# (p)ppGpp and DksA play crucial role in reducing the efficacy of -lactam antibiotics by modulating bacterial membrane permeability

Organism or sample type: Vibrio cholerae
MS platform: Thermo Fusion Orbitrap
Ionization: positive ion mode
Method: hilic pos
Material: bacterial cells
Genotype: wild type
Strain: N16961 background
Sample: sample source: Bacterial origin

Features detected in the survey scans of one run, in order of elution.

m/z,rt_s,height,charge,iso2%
558.760,319,2.1e4,-,-
188.128,319,1.9e4,-,-
286.176,319,1.6e4,-,-
134.081,319,1.3e4,-,-
338.825,319,1.3e4,-,-
307.918,319,1.2e4,-,-
125.107,319,1.0e4,-,-
178.123,319,8.3e3,-,-
264.925,319,8.3e3,-,-
435.781,319,7.8e3,-,-
525.281,319,7.6e3,-,-
95.060,319,7.0e3,-,-
282.279,319,6.0e3,-,-
296.873,321,8.8e4,-,-
450.882,321,5.4e4,-,-
666.808,321,4.8e4,-,-
650.834,321,4.8e4,-,-
412.926,321,3.8e4,-,-
374.970,321,3.5e4,-,-
194.946,321,3.3e4,-,-
430.898,321,3.2e4,-,-
540.788,321,3.0e4,-,-
323.892,321,2.7e4,-,-
398.169,321,2.5e4,-,-
226.002,321,2.4e4,-,-
190.993,321,2.4e4,-,-
652.832,321,2.0e4,-,-
416.879,321,1.9e4,-,-
542.786,321,1.9e4,-,-
353.147,321,1.7e4,-,-
688.789,321,1.7e4,-,-
378.923,321,1.5e4,-,-
400.905,321,1.4e4,-,-
361.848,321,1.3e4,-,-
362.949,321,1.2e4,-,-
452.880,321,1.1e4,-,-
406.111,321,9.2e3,-,-
244.923,323,7.1e4,-,-
318.855,323,6.7e4,-,-
280.899,323,5.1e4,-,-
298.871,323,4.6e4,-,-
269.161,323,2.4e4,-,-
232.902,323,1.9e4,-,-
614.721,323,1.8e4,-,-
616.718,323,1.7e4,-,-
524.815,323,1.4e4,-,-
73.076,323,1.2e4,-,-
632.692,323,1.2e4,-,-
438.861,323,1.2e4,-,-
247.111,323,1.2e4,-,-
454.835,323,1.1e4,-,-
216.928,323,1.1e4,-,-
228.949,323,1.0e4,-,-
345.874,323,9.4e3,-,-
690.651,323,9.2e3,-,-
178.972,323,9.1e3,-,-
213.123,323,8.7e3,-,-
300.868,323,7.5e3,-,-
304.879,323,7.3e3,-,-
517.143,325,6.8e4,1,-
199.180,325,5.8e4,-,-
408.762,325,3.9e4,-,-
130.050,325,3.6e4,-,-
384.153,325,3.2e4,-,-
138.055,325,2.4e4,-,-
542.650,325,1.8e4,-,-
306.834,325,1.6e4,-,-
283.165,325,1.6e4,-,-
339.132,325,1.3e4,-,-
396.783,325,1.3e4,-,-
268.878,325,1.2e4,-,-
422.109,325,1.1e4,-,-
290.860,325,1.1e4,-,-
407.950,325,1.0e4,-,-
301.176,325,8.4e3,-,-
195.123,325,8.3e3,-,-
221.138,325,7.4e3,-,-
479.187,326,7.3e4,1,-
277.062,326,4.5e4,-,-
130.086,326,4.3e4,-,-
106.050,326,2.5e4,-,-
223.972,326,2.5e4,-,-
88.039,326,2.4e4,-,-
74.024,326,1.8e4,-,-
118.123,326,1.6e4,-,-
207.998,326,1.3e4,-,-
299.902,326,9.9e3,-,-
131.034,326,9.7e3,-,-
276.253,326,9.6e3,-,-
188.165,326,9.1e3,-,-
226.180,326,7.6e3,-,-
193.998,328,5.6e4,-,-
198.087,328,3.8e4,-,-
155.082,328,2.4e4,-,-
297.905,328,2.3e4,-,-
178.024,328,1.6e4,-,-
281.931,328,1.2e4,-,-
371.837,328,1.1e4,-,-
417.235,328,1.0e4,-,-
271.806,328,1.0e4,-,-
224.793,328,7.1e3,-,-
110.060,328,6.0e3,-,-
262.758,330,8.5e4,-,-
338.688,330,4.3e4,-,-
394.649,330,3.5e4,-,-
318.720,330,3.4e4,-,-
468.582,330,3.1e4,-,-
470.579,330,3.1e4,-,-
188.825,330,3.0e4,-,-
484.556,330,2.6e4,-,-
184.144,330,2.2e4,-,-
340.686,330,2.0e4,-,-
392.652,330,1.9e4,-,-
408.626,330,1.9e4,-,-
546.509,330,1.8e4,-,-
544.512,330,1.8e4,-,-
488.551,330,1.7e4,-,-
248.781,330,1.7e4,-,-
560.486,330,1.6e4,-,-
542.514,330,1.5e4,-,-
378.675,330,1.5e4,-,-
454.605,330,1.4e4,-,-
363.710,330,1.3e4,-,-
452.607,330,1.3e4,-,-
380.672,330,1.2e4,-,-
618.444,330,1.2e4,-,-
528.538,330,1.1e4,-,-
347.736,330,1.0e4,-,-
355.863,330,1.0e4,-,-
456.602,330,8.6e3,-,-
111.092,330,8.3e3,-,-
345.739,330,8.1e3,-,-
368.889,330,7.8e3,-,-
450.611,330,6.9e3,-,-
113.071,330,6.5e3,-,-
215.139,332,8.3e4,1,-
260.761,332,7.5e4,-,-
336.691,332,7.5e4,-,-
334.693,332,5.3e4,-,-
320.717,332,5.1e4,-,-
186.828,332,4.3e4,-,-
246.784,332,4.1e4,-,-
136.076,332,4.0e4,-,-
244.166,332,3.9e4,-,-
410.623,332,3.9e4,-,-
244.787,332,3.9e4,-,-
268.166,332,3.8e4,-,-
264.755,332,3.7e4,-,-
165.055,332,3.6e4,-,-
412.621,332,3.1e4,-,-
322.714,332,3.0e4,-,-
396.647,332,2.8e4,-,-
486.553,332,2.8e4,-,-
202.144,332,2.2e4,-,-
472.576,332,1.9e4,-,-
287.780,332,1.6e4,-,-
257.993,332,1.5e4,-,-
219.027,332,1.4e4,-,-
562.483,332,1.3e4,-,-
558.489,332,1.3e4,-,-
289.777,332,1.3e4,-,-
398.644,332,1.3e4,-,-
466.584,332,1.3e4,-,-
304.743,332,1.2e4,-,-
279.039,332,1.1e4,-,-
620.442,332,9.6e3,-,-
160.097,332,8.8e3,-,-
376.678,332,6.3e3,-,-
359.983,332,6.3e3,-,-
262.972,333,4.6e4,-,-
213.207,333,4.0e4,-,-
272.247,333,3.6e4,-,-
300.928,333,3.1e4,-,-
144.102,333,2.4e4,-,-
148.039,333,1.8e4,-,-
203.022,333,1.5e4,-,-
482.559,333,1.4e4,-,-
180.978,333,1.3e4,-,-
172.851,333,1.3e4,-,-
266.753,333,1.2e4,-,-
199.108,333,1.1e4,-,-
324.711,333,9.9e3,-,-
361.713,333,9.7e3,-,-
302.746,333,8.0e3,-,-
285.014,335,7.5e4,-,-
322.969,335,7.0e4,-,-
206.048,335,4.7e4,-,-
175.144,335,4.0e4,-,-
174.160,335,3.9e4,-,-
344.266,335,3.6e4,-,-
176.008,335,3.0e4,-,-
306.996,335,2.6e4,-,-
265.915,335,1.9e4,-,-
269.040,335,1.8e4,-,-
124.024,335,1.5e4,-,-
154.005,335,1.3e4,-,-
214.039,335,1.3e4,-,-
220.154,335,1.2e4,-,-
153.102,335,1.1e4,-,-
509.713,335,9.7e3,-,-
156.150,335,8.7e3,-,-
147.169,335,8.1e3,-,-
227.187,335,7.5e3,-,-
191.982,337,1.0e5,-,-
99.092,337,4.7e4,-,-
263.070,337,3.5e4,-,-
199.001,337,3.4e4,-,-
162.113,337,3.1e4,-,-
329.164,337,2.3e4,-,-
142.035,337,2.2e4,-,-
134.118,337,2.1e4,-,-
98.975,337,2.1e4,-,-
396.902,337,2.0e4,-,-
84.081,337,1.9e4,-,-
142.086,337,1.4e4,-,-
127.087,337,1.4e4,-,-
184.045,337,1.3e4,-,-
280.162,337,1.1e4,-,-
316.187,337,8.9e3,-,-
189.890,337,8.5e3,-,-
143.995,337,7.7e3,-,-
117.114,337,7.6e3,-,-
101.071,337,6.4e3,-,-
306.243,337,6.1e3,-,-
203.139,339,5.8e4,-,-
122.925,339,5.3e4,-,-
120.966,339,4.1e4,-,-
204.159,339,3.5e4,-,-
320.853,339,3.1e4,-,-
482.694,339,2.2e4,-,-
174.149,339,1.7e4,-,-
376.814,339,1.6e4,-,-
558.624,339,1.6e4,-,-
560.621,339,1.3e4,-,-
544.647,339,1.3e4,-,-
183.061,339,1.1e4,-,-
170.129,339,9.5e3,-,-
556.627,339,9.0e3,-,-
345.874,339,8.1e3,-,-
322.851,339,7.3e3,-,-
444.874,341,9.6e4,-,-
482.830,341,9.5e4,-,-
296.873,341,9.1e4,-,-
466.856,341,8.1e4,-,-
428.900,341,7.6e4,-,-
318.855,341,7.5e4,-,-
244.923,341,7.1e4,-,-
390.944,341,6.7e4,-,-
336.827,341,5.9e4,-,-
280.899,341,4.6e4,-,-
410.759,341,4.2e4,-,-
298.871,341,4.1e4,-,-
392.788,341,4.0e4,-,-
262.895,341,3.3e4,-,-
446.872,341,2.9e4,-,-
484.692,341,2.9e4,-,-
450.882,341,2.8e4,-,-
468.718,341,2.7e4,-,-
484.828,341,2.6e4,-,-
540.789,341,2.5e4,-,-
408.916,341,2.5e4,-,-
556.762,341,2.2e4,-,-
127.050,341,2.2e4,-,-
468.854,341,2.2e4,-,-
302.881,341,2.1e4,-,-
323.892,341,2.1e4,-,-
558.760,341,2.0e4,-,-
412.926,341,2.0e4,-,-
282.896,341,2.0e4,-,-
542.786,341,1.8e4,-,-
226.002,341,1.8e4,-,-
166.134,341,1.7e4,-,-
486.689,341,1.7e4,-,-
616.718,341,1.6e4,-,-
361.848,341,1.5e4,-,-
190.993,341,1.4e4,-,-
396.783,341,1.4e4,-,-
632.692,341,1.3e4,-,-
204.123,341,1.3e4,-,-
228.949,341,1.2e4,-,-
338.825,341,1.2e4,-,-
614.721,341,1.2e4,-,-
378.811,341,1.2e4,-,-
208.965,341,1.1e4,-,-
524.815,341,1.1e4,-,-
921.174,341,1.0e4,3,-
450.746,341,1.0e4,-,-
307.918,341,1.0e4,-,-
264.925,341,9.4e3,-,-
320.909,341,9.2e3,-,-
618.580,341,9.1e3,-,-
632.556,341,8.6e3,-,-
505.184,341,7.5e3,-,-
153.127,341,7.3e3,-,-
231.218,341,7.1e3,-,-
764.583,341,6.9e3,-,-
101.096,341,6.6e3,-,-
165.051,342,8.1e4,1,16
158.012,342,7.5e4,-,-
146.165,342,6.7e4,-,-
408.762,342,4.5e4,-,-
394.785,342,3.7e4,-,-
227.223,342,3.1e4,-,-
466.720,342,2.6e4,-,-
158.092,342,1.8e4,-,-
542.650,342,1.8e4,-,-
412.757,342,1.6e4,-,-
470.715,342,1.5e4,-,-
199.039,342,1.3e4,-,-
246.921,342,1.3e4,-,-
282.953,342,1.1e4,-,-
540.653,342,1.1e4,-,-
452.744,342,1.1e4,-,-
141.066,342,1.0e4,-,-
435.781,342,9.5e3,-,-
692.513,342,9.4e3,-,-
300.202,342,8.4e3,-,-
145.134,342,6.6e3,-,-
200.023,344,7.6e4,-,-
196.952,344,4.0e4,-,-
120.102,344,2.2e4,-,-
145.097,344,2.1e4,-,-
201.123,344,1.8e4,-,-
220.902,344,1.6e4,-,-
200.997,344,1.6e4,-,-
202.969,344,1.1e4,-,-
112.979,344,8.9e3,-,-
537.166,344,7.6e3,-,-
205.086,344,7.0e3,-,-
177.007,344,6.5e3,-,-
129.139,346,3.7e4,-,-
294.929,346,3.4e4,-,-
314.988,346,3.2e4,-,-
299.014,346,1.3e4,-,-
388.921,346,1.3e4,-,-
332.894,346,1.1e4,-,-
124.923,346,9.8e3,-,-
204.928,346,9.5e3,-,-
270.885,346,9.4e3,-,-
216.220,346,8.6e3,-,-
376.684,346,8.2e3,-,-
185.021,346,8.0e3,-,-
213.935,346,7.6e3,-,-
101.107,346,7.5e3,-,-
286.238,346,7.3e3,-,-
224.793,346,6.4e3,-,-
248.838,346,6.3e3,-,-
133.086,346,6.2e3,-,-
141.102,346,6.0e3,-,-
534.277,348,4.6e4,1,-
231.099,348,4.4e4,-,-
394.649,348,3.7e4,-,-
199.108,348,2.9e4,-,-
470.579,348,2.5e4,-,-
112.112,348,1.9e4,-,-
378.675,348,1.5e4,-,-
220.941,348,1.4e4,-,-
244.792,348,1.3e4,-,-
414.618,348,1.3e4,-,-
560.486,348,1.3e4,-,-
316.920,348,1.2e4,-,-
542.514,348,1.2e4,-,-
318.725,348,1.2e4,-,-
204.220,348,1.2e4,-,-
546.509,348,1.2e4,-,-
452.607,348,1.2e4,-,-
302.751,348,1.2e4,-,-
618.444,348,1.1e4,-,-
308.767,348,1.1e4,-,-
116.107,348,1.0e4,-,-
558.489,348,1.0e4,-,-
528.538,348,9.4e3,-,-
158.165,348,9.2e3,-,-
347.736,348,9.2e3,-,-
482.559,348,9.2e3,-,-
466.585,348,9.0e3,-,-
211.192,348,8.5e3,-,-
246.841,348,7.9e3,-,-
222.796,348,7.7e3,-,-
315.253,348,7.7e3,-,-
89.060,348,7.5e3,-,-
141.139,348,7.0e3,-,-
166.054,348,6.5e3,-,-
218.943,349,8.3e4,-,-
141.114,349,7.7e4,-,-
236.149,349,6.3e4,-,-
209.128,349,4.2e4,-,-
127.123,349,3.8e4,-,-
98.919,349,1.8e4,-,-
168.862,349,1.7e4,-,-
274.105,349,1.7e4,-,-
362.192,349,1.6e4,-,-
332.182,349,1.5e4,-,-
229.155,349,1.3e4,-,-
278.956,349,1.3e4,-,-
300.753,349,1.3e4,-,-
572.233,349,1.1e4,-,-
316.727,349,1.1e4,-,-
144.928,349,1.0e4,-,-
268.831,349,9.0e3,-,-
